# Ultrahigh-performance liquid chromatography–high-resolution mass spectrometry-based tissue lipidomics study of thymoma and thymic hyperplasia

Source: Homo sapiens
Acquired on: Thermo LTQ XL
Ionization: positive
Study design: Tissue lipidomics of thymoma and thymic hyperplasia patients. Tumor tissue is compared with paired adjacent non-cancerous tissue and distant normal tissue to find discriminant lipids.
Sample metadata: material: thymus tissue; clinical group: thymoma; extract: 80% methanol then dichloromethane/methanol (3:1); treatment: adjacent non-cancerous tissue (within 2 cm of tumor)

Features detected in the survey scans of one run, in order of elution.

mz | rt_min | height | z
698.626 | 15.75 | 4.7e3 | 1
388.341 | 15.75 | 4.2e3 | -
650.679 | 15.75 | 3.9e3 | -
840.705 | 15.78 | 6.7e3 | 1
111.055 | 15.78 | 3.9e3 | -
908.258 | 15.78 | 3.7e3 | -
895.734 | 15.78 | 3.6e3 | -
750.658 | 15.80 | 1.5e4 | 1
141.113 | 15.80 | 1.2e4 | -
868.736 | 15.80 | 8.6e3 | -
836.730 | 15.80 | 8.2e3 | -
378.999 | 15.80 | 7.8e3 | -
757.630 | 15.80 | 5.3e3 | -
437.344 | 15.82 | 1.4e4 | -
725.645 | 15.82 | 5.4e3 | -
652.659 | 15.82 | 4.9e3 | 1
832.714 | 15.82 | 4.7e3 | 1
952.335 | 15.82 | 4.3e3 | -
920.768 | 15.84 | 5.8e4 | 1
858.728 | 15.84 | 7.3e3 | 1
664.657 | 15.84 | 3.7e3 | 1
172.096 | 15.84 | 3.6e3 | -
854.705 | 15.84 | 3.2e3 | -
892.737 | 15.85 | 5.4e4 | 1
948.339 | 15.85 | 2.4e4 | 1
102.258 | 15.85 | 1.5e4 | -
102.369 | 15.85 | 1.1e4 | -
850.746 | 15.85 | 5.7e3 | -
810.715 | 15.85 | 3.3e3 | -
196.805 | 15.87 | 7.9e3 | -
802.688 | 15.87 | 7.9e3 | 1
866.720 | 15.87 | 6.9e3 | 1
986.836 | 15.87 | 3.4e3 | -
1179.826 | 15.87 | 3.2e3 | -
429.297 | 15.87 | 3.2e3 | -
920.824 | 15.89 | 2.5e4 | 1
838.746 | 15.89 | 6.0e3 | -
1110.353 | 15.89 | 3.9e3 | -
1097.315 | 15.89 | 3.4e3 | -
117.257 | 15.91 | 4.9e4 | -
117.146 | 15.91 | 4.8e4 | -
117.368 | 15.91 | 4.6e4 | -
712.643 | 15.91 | 4.5e4 | 1
117.479 | 15.91 | 2.5e4 | -
776.673 | 15.91 | 1.0e4 | 1
1105.305 | 15.91 | 6.8e3 | 1
744.619 | 15.91 | 3.1e3 | -
892.794 | 15.92 | 2.6e4 | 1
866.779 | 15.92 | 7.6e3 | -
144.065 | 15.92 | 6.5e3 | -
696.647 | 15.92 | 4.2e3 | -
173.201 | 15.92 | 4.1e3 | -
738.659 | 15.94 | 6.1e4 | 1
630.616 | 15.94 | 2.9e4 | 1
946.839 | 15.94 | 1.3e4 | -
936.819 | 15.94 | 1.0e4 | 1
870.737 | 15.94 | 5.0e3 | 1
962.834 | 15.96 | 1.3e4 | 1
769.629 | 15.96 | 4.9e3 | -
832.773 | 15.96 | 3.3e3 | -
843.708 | 15.98 | 3.2e3 | -
604.600 | 15.99 | 4.3e3 | -
307.054 | 15.99 | 4.2e3 | -
974.800 | 15.99 | 4.1e3 | -
904.793 | 15.99 | 3.5e3 | -
221.060 | 16.01 | 3.2e4 | -
867.781 | 16.01 | 5.4e3 | -
821.660 | 16.01 | 4.8e3 | 1
878.777 | 16.01 | 4.5e3 | 1
868.719 | 16.01 | 4.1e3 | 1
139.049 | 16.01 | 3.9e3 | -
852.762 | 16.01 | 3.7e3 | -
795.643 | 16.01 | 3.3e3 | 1
918.752 | 16.03 | 2.3e4 | 1
947.785 | 16.03 | 1.1e4 | 1
1061.822 | 16.03 | 5.0e3 | 1
896.753 | 16.03 | 4.2e3 | -
947.844 | 16.05 | 7.8e3 | 1
727.661 | 16.05 | 6.6e3 | -
760.715 | 16.05 | 5.7e3 | -
250.971 | 16.05 | 4.4e3 | -
113.070 | 16.06 | 5.6e3 | -
678.673 | 16.06 | 5.4e3 | 1
972.855 | 16.06 | 3.3e3 | -
325.219 | 16.08 | 9.4e3 | -
894.809 | 16.08 | 7.9e3 | 1
847.675 | 16.08 | 5.5e3 | -
752.674 | 16.10 | 4.4e4 | 1
726.658 | 16.10 | 1.1e4 | -
196.802 | 16.10 | 8.6e3 | -
114.065 | 16.10 | 7.5e3 | -
125.070 | 16.10 | 4.1e3 | -
162.148 | 16.10 | 3.4e3 | -
198.688 | 16.12 | 4.8e3 | -
782.709 | 16.12 | 4.7e3 | -
180.101 | 16.12 | 3.8e3 | -
1022.358 | 16.13 | 1.5e4 | -
880.715 | 16.13 | 1.1e4 | 1
908.746 | 16.13 | 9.9e3 | 1
950.817 | 16.13 | 5.6e3 | -
102.533 | 16.15 | 3.9e4 | -
102.645 | 16.15 | 2.3e4 | -
899.707 | 16.15 | 1.8e4 | 1
915.679 | 16.15 | 9.9e3 | 1
873.689 | 16.15 | 5.6e3 | 1
808.736 | 16.15 | 3.8e3 | -
821.806 | 16.15 | 3.5e3 | -
889.664 | 16.15 | 3.2e3 | -
944.766 | 16.17 | 2.0e4 | 1
110.483 | 16.17 | 4.6e3 | -
1182.321 | 16.17 | 4.0e3 | -
1179.321 | 16.17 | 4.0e3 | 1
710.662 | 16.17 | 3.4e3 | -
1170.337 | 16.17 | 3.4e3 | -
1156.344 | 16.18 | 6.4e4 | 1
125.592 | 16.18 | 2.8e4 | -
125.482 | 16.18 | 2.7e4 | -
125.370 | 16.18 | 2.5e4 | -
972.799 | 16.18 | 1.8e4 | 1
1023.359 | 16.18 | 1.5e4 | 1
125.704 | 16.18 | 1.2e4 | -
829.703 | 16.18 | 1.1e4 | -
318.942 | 16.18 | 4.3e3 | -
429.261 | 16.18 | 3.7e3 | -
196.154 | 16.18 | 3.6e3 | -
166.086 | 16.18 | 3.2e3 | -
847.819 | 16.20 | 1.1e4 | 1
680.689 | 16.20 | 3.8e3 | -
103.122 | 16.22 | 2.2e4 | -
802.761 | 16.22 | 1.6e4 | 1
922.843 | 16.22 | 8.8e3 | 1
892.771 | 16.22 | 7.2e3 | -
272.937 | 16.22 | 4.7e3 | -
910.766 | 16.22 | 3.9e3 | -
116.143 | 16.24 | 5.8e4 | -
137.045 | 16.24 | 1.6e4 | -
830.721 | 16.24 | 1.0e4 | 1
948.853 | 16.24 | 5.8e3 | 1
464.371 | 16.24 | 5.6e3 | -
832.736 | 16.25 | 3.3e4 | 1
910.783 | 16.25 | 8.5e3 | 1
884.769 | 16.25 | 8.1e3 | -
724.716 | 16.25 | 5.4e3 | -
804.706 | 16.27 | 4.0e4 | 1
130.158 | 16.27 | 2.3e4 | -
856.736 | 16.27 | 1.3e4 | 1
882.752 | 16.27 | 9.0e3 | 1
158.964 | 16.27 | 5.9e3 | -
974.814 | 16.29 | 2.7e4 | 1
771.644 | 16.29 | 5.2e3 | -
925.721 | 16.29 | 4.3e3 | 1
941.695 | 16.29 | 3.7e3 | -
740.675 | 16.30 | 6.9e4 | 1
102.309 | 16.30 | 9.9e3 | -
531.348 | 16.30 | 4.4e3 | -
797.660 | 16.32 | 9.2e3 | 1
875.791 | 16.32 | 3.8e3 | 1
813.635 | 16.32 | 3.5e3 | 1
823.676 | 16.34 | 1.3e4 | 1
283.018 | 16.34 | 3.6e3 | -
429.265 | 16.34 | 3.3e3 | -
839.651 | 16.36 | 5.1e3 | 1
970.782 | 16.36 | 4.7e3 | -
724.679 | 16.36 | 4.6e3 | -
172.152 | 16.36 | 3.3e3 | -
849.692 | 16.37 | 2.1e4 | 1
865.665 | 16.37 | 8.0e3 | 1
948.858 | 16.37 | 3.7e3 | -
228.149 | 16.39 | 4.7e3 | -
1068.346 | 16.41 | 3.9e4 | 1
794.705 | 16.41 | 1.3e4 | -
870.707 | 16.41 | 1.2e4 | -
897.730 | 16.41 | 1.0e4 | 1
924.847 | 16.41 | 1.0e4 | 1
1096.375 | 16.41 | 9.9e3 | 1
948.775 | 16.41 | 5.2e3 | -
980.860 | 16.41 | 4.5e3 | -
820.719 | 16.42 | 1.0e4 | -
102.980 | 16.42 | 7.9e3 | -
844.767 | 16.42 | 7.3e3 | -
224.195 | 16.42 | 6.7e3 | -
632.631 | 16.42 | 5.9e3 | -
794.759 | 16.42 | 5.1e3 | -
100.089 | 16.42 | 4.2e3 | -
224.446 | 16.42 | 3.9e3 | -
123.091 | 16.42 | 3.3e3 | -
102.869 | 16.44 | 5.5e4 | -
901.721 | 16.44 | 3.9e4 | 1
917.696 | 16.44 | 2.1e4 | 1
755.693 | 16.44 | 1.8e4 | -
897.808 | 16.44 | 1.7e4 | -
871.792 | 16.44 | 1.6e4 | 1
196.801 | 16.44 | 1.3e4 | -
198.689 | 16.44 | 6.5e3 | -
898.867 | 16.44 | 6.2e3 | -
898.712 | 16.44 | 5.5e3 | -
706.704 | 16.44 | 4.3e3 | -
871.863 | 16.44 | 3.7e3 | -
908.767 | 16.44 | 3.7e3 | 1
224.698 | 16.44 | 3.4e3 | -
